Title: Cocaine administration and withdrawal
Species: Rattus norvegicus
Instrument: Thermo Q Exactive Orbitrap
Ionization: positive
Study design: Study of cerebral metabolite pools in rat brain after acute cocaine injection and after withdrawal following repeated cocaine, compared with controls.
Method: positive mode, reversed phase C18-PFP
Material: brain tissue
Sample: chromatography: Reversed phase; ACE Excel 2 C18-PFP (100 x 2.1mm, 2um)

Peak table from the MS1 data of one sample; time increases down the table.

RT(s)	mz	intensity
55	114.2	6.8e4
55	180.1	6.7e4
55	391.1	3.5e4
56	257.1	1.1e5
56	141.2	4.4e4
56	256.3	4.0e4
56	224.2	3.4e4
56	194.1	3.4e4
56	231.2	3.2e4
56	666.2	7.3e4
56	260.2	4.6e4
56	348.2	3.7e4
56	534.0	6.9e4
56	456.0	4.7e4
56	247.2	4.4e4
56	720.0	3.5e4
57	179.0	6.6e4
57	261.9	7.0e4
58	177.2	5.4e4
58	521.7	5.2e4
58	388.7	4.9e4
58	319.1	4.4e4
59	159.1	4.8e4
59	262.9	3.6e4
59	265.2	4.5e4
59	425.0	3.7e4
60	157.2	4.6e4
60	242.6	3.7e4
60	238.1	3.4e4
60	219.1	1.3e5
60	286.1	4.6e4
61	946.1	7.1e4
61	274.1	3.7e4
61	162.2	3.5e4
61	148.1	9.6e4
61	926.8	4.3e4
61	648.8	3.6e4
61	225.0	5.9e4
61	224.2	3.9e4
62	567.7	4.1e4
63	828.1	1.4e5
63	810.9	9.3e4
63	454.2	7.5e4
63	845.3	1.4e5
63	247.1	9.9e4
63	227.5	6.8e4
63	882.1	4.9e4
63	184.1	3.7e4
63	641.6	4.4e4
63	242.2	4.2e4
64	256.2	1.5e5
64	279.8	9.2e4
64	335.9	6.1e4
64	204.1	1.4e5
64	338.9	1.2e5
64	203.2	8.9e4
64	229.9	5.9e4
64	313.8	4.2e4
65	109.1	1.4e5
65	108.3	1.1e5
65	186.1	9.6e4
65	187.0	4.7e4
65	928.1	4.6e4
65	919.1	4.4e4
65	851.7	3.6e4
65	353.8	3.6e4
66	840.1	7.6e4
66	933.0	5.9e4
66	849.0	5.3e4
66	941.7	4.6e4
66	371.0	3.6e4
66	212.1	3.3e4
66	488.1	9.4e4
66	327.9	6.6e4
66	671.5	4.8e4
66	107.2	1.1e5
66	503.7	7.9e4
66	992.9	7.7e4
66	136.2	7.5e4
66	916.7	5.6e4
66	212.8	5.2e4
66	909.1	3.7e4
67	992.5	1.1e5
67	304.2	8.6e4
67	655.6	6.4e4
67	984.5	5.1e4
67	489.6	4.6e4
67	983.4	4.5e4
67	485.4	1.1e5
67	301.1	8.9e4
67	656.6	8.5e4
67	982.6	5.9e4
67	296.8	1.1e5
67	293.9	6.3e4
67	133.2	4.9e4
68	316.8	1.3e5
68	261.2	1.2e5
68	286.0	8.5e4
68	300.0	6.4e4
68	250.1	1.1e5
68	454.1	7.0e4
68	497.5	5.6e4
68	349.9	5.5e4
68	375.3	5.2e4
68	215.2	4.9e4
68	285.2	4.6e4
68	333.1	4.5e4
68	289.1	3.8e4
69	273.0	1.2e5
69	415.6	1.1e5
69	258.1	7.1e4
69	216.2	6.8e4
69	262.1	5.8e4
69	224.2	5.7e4
69	238.1	4.3e4
69	189.2	3.9e4
69	275.1	3.8e4
69	190.2	3.3e4
69	113.2	7.2e4
69	195.0	6.1e4
70	88.2	5.6e4
70	80.3	5.0e4
71	227.5	6.4e4
72	324.1	4.2e4
72	210.0	3.9e4
72	594.2	3.6e4
72	286.4	5.5e4
73	675.2	1.4e5
73	666.8	1.3e5
73	684.2	4.4e4
73	666.4	1.1e5
73	648.8	6.3e4
73	103.2	5.5e4
73	211.1	4.1e4
73	677.6	3.5e4
73	765.7	3.2e4
74	658.6	5.5e4
74	766.5	4.4e4
74	810.5	3.4e4
74	342.0	3.3e4
74	317.2	6.9e4
74	460.0	6.9e4
74	144.2	4.6e4
74	819.3	4.4e4
74	349.2	3.5e4
75	909.5	1.5e5
75	828.1	7.5e4
75	811.0	6.1e4
75	918.1	5.9e4
75	999.2	4.0e4
75	325.0	3.9e4
75	927.8	3.5e4
75	904.6	1.4e5
75	896.7	8.8e4
75	982.0	8.1e4
75	360.2	7.7e4
75	895.9	7.1e4
75	999.4	4.3e4
75	815.1	3.7e4
75	928.4	3.5e4
75	891.9	3.4e4
76	977.1	9.8e4
76	990.5	6.4e4
76	965.7	3.5e4
76	972.9	8.1e4
76	972.0	7.1e4
76	478.3	5.7e4
76	304.2	4.7e4
76	138.3	3.8e4
77	269.2	8.3e4
77	442.1	6.4e4
77	222.2	5.3e4
77	177.1	4.6e4
77	204.2	4.4e4
77	129.2	4.1e4
77	223.1	1.2e5
77	146.3	8.9e4
77	353.7	8.6e4
77	376.2	8.3e4
77	368.9	6.0e4
77	172.1	5.1e4
77	253.2	4.1e4
77	387.2	7.3e4
77	161.4	5.5e4
77	192.2	3.5e4
78	193.2	7.1e4
78	298.0	4.6e4
78	148.1	7.3e4
78	242.2	4.3e4
78	213.1	4.3e4
79	190.1	1.5e5
79	157.2	6.3e4
79	261.9	6.3e4
79	428.3	4.4e4
79	189.2	4.2e4
79	385.1	4.1e4
79	194.3	3.9e4
79	375.1	1.5e5
79	329.9	1.2e5
79	371.0	1.1e5
